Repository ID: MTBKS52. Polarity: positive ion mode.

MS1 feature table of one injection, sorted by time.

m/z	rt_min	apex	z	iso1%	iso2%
139.985	12.95	6.3e1	-	-	-
153.958	12.95	1.0e1	-	-	-
184.981	12.96	5.7e1	-	-	-
117.959	12.96	1.5e1	-	-	-
313.910	12.96	1.0e1	-	-	-
491.268	12.96	8.1e0	-	-	-
124.957	12.97	1.0e1	-	-	-
102.023	12.99	7.1e0	-	-	-
341.258	13.00	2.4e1	-	-	-
128.949	13.00	1.9e1	-	-	-
139.988	13.01	6.1e1	-	-	-
313.901	13.01	1.1e1	-	-	-
141.958	13.01	5.1e1	-	-	-
243.880	13.01	2.4e1	-	-	-
145.953	13.01	2.3e1	-	-	-
142.992	13.01	1.5e1	-	-	-
137.961	13.01	1.4e1	-	-	-
111.980	13.01	1.2e1	-	-	-
111.518	13.02	5.0e1	-	-	-
101.064	13.02	1.7e1	-	-	-
182.965	13.04	3.7e1	-	-	-
100.009	13.05	1.9e1	-	-	-
295.891	13.06	8.1e0	-	-	-
113.015	13.07	2.6e1	-	-	-
101.069	13.08	1.6e1	-	-	-
342.271	13.11	1.3e1	-	-	-
101.504	13.11	1.1e1	-	-	-
509.278	13.11	1.0e1	-	-	-
341.261	13.12	3.1e1	-	-	-
100.012	13.12	1.8e1	-	-	-
213.882	13.13	9.8e0	-	-	-
157.082	13.14	2.2e1	-	-	-
124.960	13.16	8.1e0	-	-	-
112.513	13.17	3.1e1	-	-	-
128.949	13.17	1.5e1	-	-	-
142.999	13.17	1.1e1	-	-	-
117.953	13.17	1.1e1	-	-	-
284.912	13.17	1.4e1	-	-	-
435.239	13.17	1.0e1	-	-	-
531.379	13.18	1.5e1	-	-	-
526.417	13.18	8.1e0	-	-	-
144.979	13.20	1.0e1	-	-	-
100.010	13.21	2.0e1	-	-	-
115.963	13.25	3.1e1	-	-	-
158.962	13.26	3.1e1	-	-	-
157.083	13.26	2.5e1	-	-	-
137.964	13.27	1.9e1	-	-	-
145.954	13.28	2.4e1	-	-	-
223.987	13.28	1.9e1	-	-	-
101.009	13.28	1.0e1	-	-	-
143.959	13.28	5.9e1	-	-	-
341.260	13.29	2.0e1	-	-	-
111.520	13.30	4.6e1	-	-	-
101.505	13.30	1.3e1	-	-	-
138.974	13.30	1.3e1	-	-	-
144.985	13.31	1.2e1	-	-	-
145.948	13.32	1.8e1	-	-	-
178.990	13.32	9.1e0	-	-	-
457.232	13.33	1.0e1	-	-	-
184.982	13.34	5.3e1	-	-	-
241.884	13.35	2.9e1	-	-	-
447.239	13.37	3.3e1	-	-	-
312.254	13.37	3.1e1	-	-	-
186.950	13.37	1.5e1	-	-	-
340.344	13.37	1.4e1	-	-	-
466.266	13.37	1.1e1	-	-	-
578.190	13.37	9.1e0	-	-	-
549.492	13.37	8.1e0	-	-	-
128.946	13.39	1.8e1	-	-	-
142.991	13.39	1.7e1	-	-	-
158.961	13.39	2.9e1	-	-	-
541.186	13.39	1.4e1	-	-	-
101.004	13.39	9.1e0	-	-	-
141.955	13.40	3.2e1	-	-	-
290.603	13.40	1.2e1	-	-	-
101.066	13.41	2.3e1	-	-	-
140.952	13.42	1.2e1	-	-	-
154.966	13.43	1.7e1	-	-	-
137.962	13.43	1.1e1	-	-	-
143.070	13.43	1.1e1	-	-	-
465.250	13.45	4.4e1	-	-	-
157.082	13.45	2.2e1	-	-	-
313.900	13.45	1.2e1	-	-	-
243.881	13.46	4.1e1	-	-	-
182.964	13.46	3.8e1	-	-	-
165.989	13.46	1.7e1	-	-	-
639.101	13.46	7.1e0	-	-	-
539.189	13.47	3.5e1	-	-	-
312.260	13.47	3.4e1	-	-	-
447.245	13.47	2.8e1	1	43	-
101.504	13.47	1.3e1	-	-	-
270.088	13.48	1.6e1	-	-	-
101.006	13.48	1.5e1	-	-	-
466.256	13.48	1.3e1	-	-	-
138.971	13.48	1.2e1	-	-	-
143.065	13.48	1.1e1	-	-	-
114.015	13.48	1.0e1	-	-	-
144.980	13.49	1.7e1	-	-	-
100.959	13.49	8.1e0	-	-	-
113.013	13.50	3.2e1	-	-	-
102.028	13.50	7.1e0	-	-	-
243.885	13.50	3.7e1	-	-	-
487.358	13.50	1.9e1	-	-	-
128.948	13.50	1.3e1	-	-	-
113.963	13.51	2.4e1	-	-	-
101.509	13.51	1.0e1	-	-	-
462.403	13.51	7.1e0	-	-	-
312.253	13.52	2.8e1	-	-	-
101.008	13.52	8.1e0	-	-	-
465.256	13.55	4.2e1	-	-	-
184.983	13.56	6.0e1	-	-	-
117.960	13.56	1.0e1	-	-	-
270.092	13.56	1.2e1	-	-	-
114.013	13.57	8.1e0	-	-	-
125.970	13.58	1.1e1	-	-	-
102.031	13.58	8.1e0	-	-	-
124.954	13.59	9.1e0	-	-	-
537.185	13.60	1.4e1	-	-	-
241.881	13.61	2.1e1	-	-	-
154.969	13.61	2.6e1	-	-	-
101.506	13.63	1.1e1	-	-	-
313.897	13.64	1.3e1	-	-	-
101.961	13.64	8.1e0	-	-	-
223.985	13.66	2.4e1	-	-	-
100.011	13.66	1.9e1	-	-	-
462.408	13.66	9.1e0	-	-	-
113.961	13.67	2.2e1	-	-	-
182.960	13.67	3.8e1	-	-	-
154.960	13.68	1.3e1	-	-	-
140.993	13.69	4.6e1	-	-	-
312.257	13.69	2.9e1	-	-	-
145.952	13.70	2.9e1	-	-	-
142.989	13.70	2.2e1	-	-	-
540.185	13.70	1.2e1	-	-	-
241.884	13.71	2.5e1	-	-	-
539.185	13.74	2.8e1	-	-	-
128.951	13.74	1.3e1	-	-	-
562.523	13.74	1.2e1	-	-	-
101.961	13.74	9.1e0	-	-	-
606.586	13.75	1.6e1	-	-	-
466.255	13.76	8.1e0	-	-	-
506.242	13.77	1.7e1	-	-	-
101.505	13.77	1.3e1	-	-	-
114.011	13.77	1.1e1	-	-	-
157.082	13.77	2.5e1	-	-	-
143.958	13.78	6.7e1	-	-	-
112.515	13.78	3.9e1	-	-	-
110.016	13.79	2.2e1	-	-	-
117.956	13.79	1.3e1	-	-	-
540.551	13.79	8.1e0	-	-	-
602.561	13.81	1.0e1	-	-	-
566.543	13.81	9.1e0	-	-	-
143.957	13.82	6.3e1	-	-	-
182.963	13.82	4.3e1	-	-	-
245.880	13.82	1.9e1	-	-	-
243.883	13.83	4.4e1	-	-	-
466.419	13.83	1.4e1	-	-	-
100.960	13.83	1.1e1	-	-	-
462.398	13.84	1.0e1	-	-	-
184.983	13.85	6.7e1	-	-	-
429.314	13.85	1.5e1	-	-	-
478.435	13.86	1.0e1	-	-	-
101.008	13.87	1.3e1	-	-	-
140.988	13.89	3.5e1	-	-	-
142.985	13.89	2.0e1	-	-	-
464.412	13.89	1.1e1	-	-	-
182.959	13.89	4.4e1	1	23	-
399.306	13.89	1.7e1	-	-	-
341.251	13.89	1.3e1	-	-	-
178.981	13.89	8.1e0	-	-	-
138.977	13.91	1.5e1	-	-	-
124.958	13.91	8.1e0	-	-	-
468.444	13.92	7.1e0	-	-	-
115.963	13.93	3.1e1	-	-	-
540.532	13.93	1.3e1	-	-	-
311.266	13.93	1.2e1	-	-	-
184.981	13.94	5.9e1	-	-	-
195.991	13.94	7.9e0	-	-	-
110.016	13.94	2.1e1	-	-	-
452.405	13.94	1.5e1	-	-	-
575.395	13.94	1.3e1	-	-	-
636.665	13.94	9.1e0	-	-	-
223.986	13.95	3.4e1	-	-	-
165.985	13.95	2.2e1	-	-	-
101.068	13.95	2.1e1	-	-	-
536.515	13.95	1.1e1	-	-	-
114.012	13.95	8.1e0	-	-	-
399.296	13.96	2.0e1	-	-	-
494.460	13.96	1.1e1	-	-	-
125.977	13.96	1.1e1	-	-	-
531.376	13.96	9.1e0	-	-	-
243.883	13.97	3.8e1	-	-	-
413.262	13.97	8.1e0	-	-	-
144.980	13.98	1.9e1	-	-	-
575.409	13.99	1.7e1	-	-	-
608.601	13.99	1.3e1	-	-	-
113.013	14.00	3.4e1	-	-	-
385.260	14.00	9.0e0	-	-	-
142.992	14.01	2.2e1	-	-	-
564.536	14.01	1.1e1	-	-	-
141.977	14.03	5.6e1	-	-	-
531.377	14.03	1.3e1	-	-	-
636.626	14.03	1.0e1	-	-	-
620.602	14.05	1.3e1	-	-	-
485.097	14.06	1.1e1	-	-	-
243.878	14.07	4.9e1	-	-	-
480.436	14.07	1.5e1	-	-	-
522.491	14.07	7.8e0	-	-	-
245.882	14.08	2.0e1	-	-	-
452.418	14.08	1.5e1	-	-	-
496.482	14.08	8.1e0	-	-	-
110.017	14.09	2.0e1	-	-	-
660.620	14.09	9.1e0	-	-	-
101.008	14.10	1.0e1	-	-	-
564.519	14.10	1.3e1	-	-	-
137.964	14.11	1.4e1	-	-	-
590.548	14.11	1.1e1	-	-	-
215.884	14.11	8.1e0	-	-	-
223.983	14.12	2.5e1	-	-	-
114.014	14.12	9.1e0	-	-	-
113.962	14.13	1.4e1	-	-	-
101.962	14.13	1.0e1	-	-	-
746.559	14.13	8.1e0	-	-	-
142.988	14.14	2.8e1	-	-	-
158.961	14.14	1.4e1	-	-	-
494.451	14.14	1.3e1	-	-	-
114.011	14.14	8.1e0	-	-	-
117.961	14.15	1.4e1	-	-	-
502.432	14.15	1.2e1	-	-	-
512.494	14.15	1.0e1	-	-	-
243.882	14.16	4.5e1	-	-	-
186.979	14.16	3.0e1	-	-	-
101.068	14.16	3.0e1	-	-	-
115.964	14.16	2.8e1	-	-	-
143.068	14.16	1.0e1	-	-	-
252.849	14.16	9.1e0	-	-	-
635.634	14.16	7.1e0	-	-	-
100.011	14.16	2.2e1	-	-	-
707.484	14.16	1.6e1	-	-	-
128.950	14.16	9.2e0	-	-	-
426.396	14.16	8.1e0	-	-	-
633.605	14.18	9.1e0	-	-	-
574.517	14.19	1.3e1	-	-	-
279.225	14.19	1.3e1	-	-	-
101.966	14.19	1.2e1	-	-	-
548.510	14.19	1.2e1	-	-	-
560.506	14.19	1.0e1	-	-	-
465.262	14.20	4.8e1	-	-	-
482.450	14.21	1.8e1	-	-	-
550.506	14.21	1.3e1	-	-	-
524.500	14.21	1.6e1	-	-	-
101.506	14.21	1.4e1	-	-	-
101.005	14.21	1.1e1	-	-	-
465.415	14.21	7.6e0	-	-	-
578.556	14.22	1.7e1	-	-	-
618.606	14.22	1.4e1	-	-	-
636.628	14.22	9.1e0	-	-	-
241.886	14.23	2.1e1	-	-	-
490.439	14.23	1.2e1	-	-	-
496.477	14.23	1.1e1	-	-	-
182.961	14.24	4.7e1	-	-	-
113.012	14.24	3.2e1	-	-	-
592.549	14.24	1.1e1	-	-	-
619.427	14.25	1.4e1	-	-	-
449.358	14.25	1.2e1	-	-	-
113.961	14.26	1.4e1	-	-	-
452.415	14.26	1.3e1	-	-	-
664.479	14.26	9.1e0	-	-	-
634.626	14.27	1.5e1	-	-	-
505.248	14.27	6.1e1	-	-	-
144.982	14.27	2.1e1	-	-	-
142.991	14.27	2.0e1	-	-	-
582.577	14.27	1.4e1	-	-	-
478.428	14.27	1.3e1	-	-	-
510.483	14.28	1.2e1	-	-	-
456.445	14.28	1.1e1	-	-	-
673.627	14.28	7.1e0	-	-	-
506.468	14.29	2.2e1	-	-	-
241.879	14.29	1.6e1	-	-	-
156.986	14.29	1.1e1	-	-	-
707.459	14.29	1.0e1	-	-	-
112.514	14.30	3.2e1	-	-	-
564.546	14.30	1.8e1	-	-	-
482.465	14.30	1.5e1	-	-	-
256.907	14.30	1.1e1	-	-	-
311.254	14.31	2.8e1	-	-	-
487.360	14.31	2.0e1	-	-	-
496.485	14.31	1.6e1	-	-	-
182.960	14.32	4.6e1	-	-	-
466.244	14.32	2.5e1	-	-	-
100.009	14.32	1.9e1	-	-	-
157.082	14.32	1.8e1	-	-	-
610.607	14.32	1.0e1	-	-	-
421.332	14.32	8.1e0	-	-	-
245.879	14.32	2.5e1	-	-	-
101.009	14.32	1.2e1	-	-	-
550.534	14.33	1.5e1	-	-	-
145.952	14.34	3.0e1	-	-	-
270.093	14.34	1.6e1	-	-	-
114.069	14.34	9.1e0	-	-	-
447.245	14.35	6.4e1	-	-	-
660.615	14.35	1.5e1	-	-	-
488.361	14.35	1.2e1	-	-	-
628.578	14.35	1.1e1	-	-	-
143.066	14.35	1.0e1	-	-	-
605.579	14.35	9.1e0	-	-	-
271.095	14.35	8.1e0	-	-	-
112.512	14.36	3.3e1	-	-	-
506.260	14.36	1.5e1	-	-	-
635.620	14.36	1.1e1	-	-	-
619.605	14.36	8.1e0	-	-	-
243.883	14.37	5.1e1	-	-	-
465.253	14.38	6.7e1	-	-	-
539.190	14.38	2.5e1	-	-	-
241.885	14.38	2.0e1	-	-	-
448.248	14.38	2.0e1	-	-	-
568.562	14.38	1.7e1	-	-	-
548.518	14.38	1.4e1	-	-	-
156.990	14.38	1.0e1	-	-	-
113.957	14.38	9.1e0	-	-	-
565.562	14.38	1.3e1	-	-	-
596.583	14.38	8.1e0	-	-	-
453.766	14.38	8.1e0	-	-	-
453.419	14.38	8.1e0	-	-	-
580.569	14.39	2.4e1	-	-	-
618.588	14.39	1.9e1	-	-	-
522.490	14.39	1.5e1	-	-	-
590.546	14.39	1.3e1	-	-	-
574.515	14.39	1.2e1	-	-	-
356.270	14.39	1.0e1	-	-	-
291.879	14.39	1.0e1	-	-	-
468.448	14.40	2.0e1	-	-	-
100.009	14.40	1.9e1	-	-	-
662.638	14.40	1.5e1	-	-	-
470.461	14.40	1.4e1	-	-	-
666.655	14.40	1.1e1	-	-	-
674.626	14.40	9.1e0	-	-	-
140.992	14.41	4.8e1	-	-	-
541.183	14.41	1.5e1	-	-	-
611.639	14.41	1.0e1	-	-	-
647.617	14.41	8.3e0	-	-	-
625.641	14.41	8.1e0	-	-	-
552.542	14.42	2.5e1	-	-	-
492.447	14.42	2.3e1	-	-	-
100.960	14.42	1.0e1	-	-	-
505.248	14.43	5.5e1	-	-	-
562.527	14.43	1.9e1	1	59	-
605.566	14.43	1.0e1	-	-	-
676.654	14.43	1.5e1	-	-	-
483.455	14.43	8.1e0	-	-	-
510.490	14.44	1.7e1	-	-	-
490.439	14.44	1.3e1	-	-	-
638.663	14.44	7.8e0	-	-	-
138.970	14.45	1.5e1	-	-	-
101.004	14.45	1.4e1	-	-	-
450.400	14.45	1.1e1	-	-	-
597.604	14.45	9.6e0	-	-	-
466.430	14.46	2.6e1	-	-	-
507.269	14.46	2.4e1	-	-	-
482.462	14.46	2.0e1	-	-	-
540.531	14.46	1.6e1	-	-	-
607.584	14.46	1.2e1	-	-	-
141.953	14.47	2.6e1	-	-	-
604.565	14.47	2.3e1	-	-	-
355.282	14.47	2.2e1	-	-	-
498.484	14.47	1.1e1	-	-	-
618.592	14.48	2.2e1	-	-	-
464.412	14.48	1.5e1	-	-	-
505.452	14.48	1.1e1	-	-	-
551.542	14.48	1.0e1	-	-	-
677.670	14.48	8.7e0	-	-	-
485.283	14.48	8.1e0	-	-	-
243.883	14.49	5.1e1	-	-	-
564.535	14.49	2.9e1	-	-	-
186.976	14.49	2.8e1	-	-	-
480.441	14.49	2.5e1	-	-	-
554.562	14.49	1.4e1	-	-	-
183.962	14.49	1.1e1	-	-	-
145.952	14.49	2.9e1	-	-	-
311.247	14.49	2.9e1	-	-	-
550.526	14.49	2.5e1	-	-	-
539.185	14.49	2.0e1	-	-	-
142.989	14.49	1.9e1	-	-	-
223.984	14.50	2.7e1	-	-	-
532.483	14.50	2.0e1	-	-	-
630.593	14.50	1.3e1	-	-	-
154.964	14.50	8.1e0	-	-	-
604.557	14.51	1.9e1	-	-	-
470.458	14.51	1.3e1	-	-	-
553.536	14.51	1.1e1	-	-	-
572.511	14.51	1.0e1	-	-	-
538.528	14.52	1.9e1	-	-	-
549.490	14.52	1.4e1	-	-	-
603.559	14.52	9.1e0	-	-	-
493.465	14.52	7.4e0	-	-	-
112.515	14.53	3.4e1	-	-	-
524.506	14.53	2.1e1	-	-	-
596.598	14.53	1.4e1	-	-	-
589.529	14.53	1.0e1	-	-	-
468.445	14.54	2.4e1	-	-	-
